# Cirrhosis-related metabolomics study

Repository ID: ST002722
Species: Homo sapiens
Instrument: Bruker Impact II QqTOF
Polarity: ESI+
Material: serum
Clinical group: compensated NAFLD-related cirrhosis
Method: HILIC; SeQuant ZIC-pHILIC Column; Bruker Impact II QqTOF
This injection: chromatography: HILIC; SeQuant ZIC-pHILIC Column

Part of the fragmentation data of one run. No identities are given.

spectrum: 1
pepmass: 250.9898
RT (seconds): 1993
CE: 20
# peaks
196.9632: 51,
223.9756: 100,
241.9854: 91,
250.9858: 46

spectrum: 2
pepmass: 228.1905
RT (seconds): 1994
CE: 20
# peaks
81.0692: 53,
95.0855: 100,
109.1019: 51

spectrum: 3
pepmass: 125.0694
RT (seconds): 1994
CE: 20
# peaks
96.0681: 100

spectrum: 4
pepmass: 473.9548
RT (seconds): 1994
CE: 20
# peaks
464.9572: 78,
473.9567: 100

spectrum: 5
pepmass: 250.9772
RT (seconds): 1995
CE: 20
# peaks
196.9644: 48,
223.9748: 100,
241.9865: 82

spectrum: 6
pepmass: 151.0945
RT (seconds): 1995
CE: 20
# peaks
95.0594: 100

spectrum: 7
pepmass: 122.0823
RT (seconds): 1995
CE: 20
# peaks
122.0954: 100

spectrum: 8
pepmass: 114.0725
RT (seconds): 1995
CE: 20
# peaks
70.0646: 100

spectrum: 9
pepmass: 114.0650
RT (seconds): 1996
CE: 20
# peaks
70.0649: 80,
114.0658: 100

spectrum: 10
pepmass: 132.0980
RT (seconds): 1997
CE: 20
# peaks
86.0962: 100

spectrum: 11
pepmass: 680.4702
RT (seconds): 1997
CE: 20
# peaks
607.3904: 21,
663.4531: 100,
664.4584: 51,
665.4584: 12

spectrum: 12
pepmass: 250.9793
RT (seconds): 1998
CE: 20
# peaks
196.9633: 65,
223.9746: 84,
241.9855: 100

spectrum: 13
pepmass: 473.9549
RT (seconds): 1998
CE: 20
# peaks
464.9583: 98,
473.9561: 100

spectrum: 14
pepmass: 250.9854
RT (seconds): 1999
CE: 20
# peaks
196.9620: 61,
223.9749: 100,
241.9859: 89,
250.9875: 53

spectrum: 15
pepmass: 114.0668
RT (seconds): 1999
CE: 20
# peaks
70.0651: 88,
114.0654: 100

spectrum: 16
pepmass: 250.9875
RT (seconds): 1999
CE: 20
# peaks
196.9641: 81,
223.9748: 95,
241.9856: 100,
250.9863: 41

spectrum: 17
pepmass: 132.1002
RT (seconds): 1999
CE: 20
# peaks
86.0960: 100

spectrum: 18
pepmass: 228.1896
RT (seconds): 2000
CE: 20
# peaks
67.0540: 49,
95.0851: 100

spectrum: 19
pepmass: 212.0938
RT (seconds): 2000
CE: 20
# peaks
212.0939: 100

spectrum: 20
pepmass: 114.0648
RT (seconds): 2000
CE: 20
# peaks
70.0654: 87,
114.0654: 100

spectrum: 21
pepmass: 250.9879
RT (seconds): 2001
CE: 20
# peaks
196.9639: 57,
223.9748: 96,
241.9858: 100,
250.9856: 48

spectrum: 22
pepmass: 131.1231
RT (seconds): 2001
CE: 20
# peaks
86.0962: 100

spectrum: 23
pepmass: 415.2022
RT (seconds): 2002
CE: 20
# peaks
119.0842: 100

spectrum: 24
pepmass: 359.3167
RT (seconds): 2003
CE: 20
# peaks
163.0740: 100

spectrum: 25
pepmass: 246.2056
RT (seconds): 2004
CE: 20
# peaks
246.2055: 100

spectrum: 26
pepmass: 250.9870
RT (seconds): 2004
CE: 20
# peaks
196.9644: 48,
223.9763: 100,
241.9864: 86,
250.9855: 50

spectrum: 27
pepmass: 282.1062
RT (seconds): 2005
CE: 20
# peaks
73.0281: 100

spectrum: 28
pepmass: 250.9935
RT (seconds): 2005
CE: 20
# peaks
196.9654: 81,
223.9754: 100,
241.9851: 69

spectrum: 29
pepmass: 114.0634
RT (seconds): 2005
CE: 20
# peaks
70.0644: 100,
114.0648: 43

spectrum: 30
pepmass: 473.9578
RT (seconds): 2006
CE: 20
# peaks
473.9539: 100

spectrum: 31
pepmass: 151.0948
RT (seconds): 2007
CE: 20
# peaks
95.0603: 100

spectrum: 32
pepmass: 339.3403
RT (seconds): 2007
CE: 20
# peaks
90.0546: 100,
114.0655: 87

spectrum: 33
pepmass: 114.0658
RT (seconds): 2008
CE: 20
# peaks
70.0649: 100,
114.0655: 81

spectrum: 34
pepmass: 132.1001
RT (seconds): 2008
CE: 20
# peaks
86.0959: 100

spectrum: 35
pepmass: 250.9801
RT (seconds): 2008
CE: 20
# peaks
196.9636: 69,
223.9754: 100,
241.9857: 88

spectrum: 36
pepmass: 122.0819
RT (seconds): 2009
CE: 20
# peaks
122.0950: 100

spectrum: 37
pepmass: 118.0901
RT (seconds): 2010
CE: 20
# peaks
72.0807: 100

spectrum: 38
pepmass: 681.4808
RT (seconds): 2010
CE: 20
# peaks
607.3899: 22,
663.4527: 100,
664.4556: 50,
665.4575: 16

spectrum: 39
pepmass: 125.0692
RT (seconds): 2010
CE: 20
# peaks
125.0691: 100

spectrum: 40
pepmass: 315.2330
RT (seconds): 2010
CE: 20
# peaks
91.0537: 100,
315.2301: 44

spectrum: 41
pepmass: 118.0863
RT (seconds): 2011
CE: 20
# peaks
72.0807: 100

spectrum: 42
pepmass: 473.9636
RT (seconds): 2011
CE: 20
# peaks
464.9527: 100

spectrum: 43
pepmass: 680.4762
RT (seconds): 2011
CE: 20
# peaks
607.3965: 22,
608.3934: 12,
663.4536: 100,
664.4567: 54,
665.4605: 10

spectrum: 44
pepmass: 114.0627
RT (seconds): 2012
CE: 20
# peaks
70.0647: 63,
114.0658: 100

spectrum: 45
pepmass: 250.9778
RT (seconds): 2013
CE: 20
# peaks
196.9629: 61,
223.9737: 99,
241.9861: 100

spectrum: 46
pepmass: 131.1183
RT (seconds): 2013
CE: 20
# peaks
86.0962: 100

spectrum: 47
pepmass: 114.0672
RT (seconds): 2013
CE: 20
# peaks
70.0653: 72,
114.0649: 100

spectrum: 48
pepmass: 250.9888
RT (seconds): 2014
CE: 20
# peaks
196.9639: 55,
223.9749: 100,
241.9854: 72,
250.9862: 39

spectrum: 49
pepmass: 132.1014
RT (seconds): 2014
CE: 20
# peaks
86.0963: 100

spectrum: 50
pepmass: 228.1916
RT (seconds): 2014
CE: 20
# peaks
95.0851: 100

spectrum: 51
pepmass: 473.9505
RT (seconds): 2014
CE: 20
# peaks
464.9573: 89,
473.9531: 100

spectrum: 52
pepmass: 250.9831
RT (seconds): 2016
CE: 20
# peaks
196.9641: 65,
223.9744: 95,
241.9856: 100,
250.9850: 62

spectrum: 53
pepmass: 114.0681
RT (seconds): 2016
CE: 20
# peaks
70.0651: 89,
114.0652: 100

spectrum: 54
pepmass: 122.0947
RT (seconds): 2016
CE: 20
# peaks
122.0959: 100

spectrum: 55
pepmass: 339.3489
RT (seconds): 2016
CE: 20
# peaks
338.3401: 100

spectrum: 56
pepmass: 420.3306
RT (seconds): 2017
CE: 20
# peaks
171.1361: 100

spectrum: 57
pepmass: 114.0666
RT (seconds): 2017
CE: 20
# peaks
70.0642: 72,
114.0654: 100

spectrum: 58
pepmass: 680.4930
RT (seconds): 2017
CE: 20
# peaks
607.3917: 22,
663.4534: 100,
664.4604: 30,
665.4591: 8

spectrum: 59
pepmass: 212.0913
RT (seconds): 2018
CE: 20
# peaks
212.0930: 100

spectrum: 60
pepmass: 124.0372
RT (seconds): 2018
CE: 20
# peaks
84.0437: 55,
122.0972: 100

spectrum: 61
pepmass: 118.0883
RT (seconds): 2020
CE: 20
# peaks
72.0809: 100

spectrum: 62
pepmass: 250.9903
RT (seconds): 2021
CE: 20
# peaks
196.9644: 79,
223.9748: 82,
241.9857: 100

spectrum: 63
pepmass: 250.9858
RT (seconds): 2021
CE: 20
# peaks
196.9633: 48,
223.9746: 100,
241.9859: 99,
250.9845: 56

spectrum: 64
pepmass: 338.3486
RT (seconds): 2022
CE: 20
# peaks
90.0552: 100

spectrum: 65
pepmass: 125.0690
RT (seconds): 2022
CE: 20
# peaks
125.0694: 100

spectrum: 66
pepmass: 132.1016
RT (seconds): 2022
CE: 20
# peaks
86.0958: 100

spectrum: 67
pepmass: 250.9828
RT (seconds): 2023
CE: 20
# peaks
196.9638: 41,
223.9747: 100,
241.9860: 75,
250.9858: 41

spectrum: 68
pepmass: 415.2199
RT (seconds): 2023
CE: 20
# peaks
119.0845: 100,
135.0793: 35

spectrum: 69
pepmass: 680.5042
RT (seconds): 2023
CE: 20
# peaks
607.3881: 14,
608.4011: 11,
663.4522: 100,
664.4565: 45,
665.4599: 12

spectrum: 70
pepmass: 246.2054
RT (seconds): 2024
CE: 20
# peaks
246.2034: 100

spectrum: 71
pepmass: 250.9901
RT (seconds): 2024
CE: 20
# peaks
196.9640: 46,
223.9747: 100,
241.9867: 79,
250.9877: 48

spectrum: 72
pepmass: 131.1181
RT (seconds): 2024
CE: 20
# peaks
86.0962: 100,
131.1166: 23

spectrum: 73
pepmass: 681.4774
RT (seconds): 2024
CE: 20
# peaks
551.3241: 9,
607.3900: 29,
608.3896: 11,
663.4539: 100,
664.4548: 52,
665.4506: 13

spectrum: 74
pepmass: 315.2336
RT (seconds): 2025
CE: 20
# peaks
91.0536: 100,
315.2294: 48

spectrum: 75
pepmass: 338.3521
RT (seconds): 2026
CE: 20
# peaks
338.3400: 100

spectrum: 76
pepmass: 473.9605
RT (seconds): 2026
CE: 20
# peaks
473.9594: 100

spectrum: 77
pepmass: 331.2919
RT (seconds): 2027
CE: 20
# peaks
91.0541: 100

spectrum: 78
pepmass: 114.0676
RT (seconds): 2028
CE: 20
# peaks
70.0647: 96,
114.0658: 100

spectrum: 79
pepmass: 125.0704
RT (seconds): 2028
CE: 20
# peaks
84.0438: 71,
125.0702: 100

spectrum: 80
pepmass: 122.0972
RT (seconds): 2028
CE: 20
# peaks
122.0956: 100

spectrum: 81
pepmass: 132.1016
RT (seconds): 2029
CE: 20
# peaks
86.0962: 100

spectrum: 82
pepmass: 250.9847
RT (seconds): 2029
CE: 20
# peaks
196.9644: 72,
223.9741: 97,
241.9861: 100,
250.9852: 42

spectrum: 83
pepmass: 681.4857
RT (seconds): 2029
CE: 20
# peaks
607.3928: 23,
608.4001: 11,
663.4517: 100,
664.4550: 60,
665.4558: 15

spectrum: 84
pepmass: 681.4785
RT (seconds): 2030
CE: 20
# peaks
607.3943: 21,
608.3987: 11,
663.4521: 100,
664.4559: 53,
665.4575: 10

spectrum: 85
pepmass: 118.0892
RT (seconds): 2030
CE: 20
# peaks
72.0803: 100

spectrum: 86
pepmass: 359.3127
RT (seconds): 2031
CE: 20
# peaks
163.0737: 100

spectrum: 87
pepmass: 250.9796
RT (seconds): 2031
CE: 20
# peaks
196.9643: 58,
223.9743: 90,
241.9856: 100

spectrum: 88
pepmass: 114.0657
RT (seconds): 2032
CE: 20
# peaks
70.0649: 49,
114.0655: 100

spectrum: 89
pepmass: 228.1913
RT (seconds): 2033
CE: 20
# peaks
67.0542: 100,
95.0854: 94

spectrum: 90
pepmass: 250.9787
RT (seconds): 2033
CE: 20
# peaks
196.9638: 59,
223.9736: 100,
241.9856: 86

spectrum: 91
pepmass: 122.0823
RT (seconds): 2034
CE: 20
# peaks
122.0946: 100

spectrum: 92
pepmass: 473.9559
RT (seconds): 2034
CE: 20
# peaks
464.9560: 100,
473.9595: 93

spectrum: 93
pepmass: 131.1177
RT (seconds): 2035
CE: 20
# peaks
86.0964: 100,
131.1163: 24

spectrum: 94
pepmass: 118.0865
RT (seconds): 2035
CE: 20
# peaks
72.0809: 100

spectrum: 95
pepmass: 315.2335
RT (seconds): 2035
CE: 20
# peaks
91.0538: 100,
315.2327: 36

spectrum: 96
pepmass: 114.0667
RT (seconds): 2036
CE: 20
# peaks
70.0640: 84,
114.0659: 100

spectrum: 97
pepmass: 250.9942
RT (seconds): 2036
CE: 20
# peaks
196.9632: 44,
223.9748: 92,
241.9866: 100

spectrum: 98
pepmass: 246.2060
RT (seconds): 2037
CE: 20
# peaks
246.2045: 100

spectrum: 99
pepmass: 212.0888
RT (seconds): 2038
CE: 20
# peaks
212.0927: 100

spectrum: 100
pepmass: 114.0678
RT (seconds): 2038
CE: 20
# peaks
70.0648: 74,
114.0650: 100

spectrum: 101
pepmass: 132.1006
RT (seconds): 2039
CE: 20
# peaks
86.0959: 100

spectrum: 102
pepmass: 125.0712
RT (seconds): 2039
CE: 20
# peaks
84.0444: 98,
125.0694: 100

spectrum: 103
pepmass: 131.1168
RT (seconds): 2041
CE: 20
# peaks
86.0960: 100,
131.1166: 22

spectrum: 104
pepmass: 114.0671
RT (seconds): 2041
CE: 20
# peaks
70.0653: 82,
114.0662: 100

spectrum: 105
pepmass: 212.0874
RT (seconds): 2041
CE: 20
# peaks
168.0742: 100

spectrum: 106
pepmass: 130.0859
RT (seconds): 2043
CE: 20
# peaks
86.0963: 100,
89.0707: 19

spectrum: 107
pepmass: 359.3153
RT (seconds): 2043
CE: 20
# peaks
163.0747: 100

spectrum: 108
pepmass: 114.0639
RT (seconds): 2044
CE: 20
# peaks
70.0646: 79,
114.0655: 100

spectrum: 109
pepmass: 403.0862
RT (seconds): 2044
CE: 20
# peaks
385.0820: 100,
403.0886: 82

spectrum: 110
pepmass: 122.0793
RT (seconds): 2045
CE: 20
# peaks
122.0954: 100

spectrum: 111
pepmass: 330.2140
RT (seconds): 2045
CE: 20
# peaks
91.0539: 100,
149.0216: 28

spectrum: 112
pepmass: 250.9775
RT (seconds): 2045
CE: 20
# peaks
196.9635: 51,
223.9743: 100,
241.9852: 85

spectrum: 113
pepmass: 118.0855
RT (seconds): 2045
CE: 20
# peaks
72.0802: 100

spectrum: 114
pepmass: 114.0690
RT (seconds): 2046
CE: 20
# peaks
70.0649: 76,
114.0653: 100

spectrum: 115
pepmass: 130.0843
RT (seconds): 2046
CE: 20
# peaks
86.0957: 100

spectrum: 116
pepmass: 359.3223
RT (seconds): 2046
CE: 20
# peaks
163.0733: 100

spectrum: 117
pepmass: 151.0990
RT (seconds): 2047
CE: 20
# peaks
95.0599: 100

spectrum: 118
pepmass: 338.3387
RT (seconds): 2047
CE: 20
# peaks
69.0695: 54,
90.0542: 100,
338.3427: 85
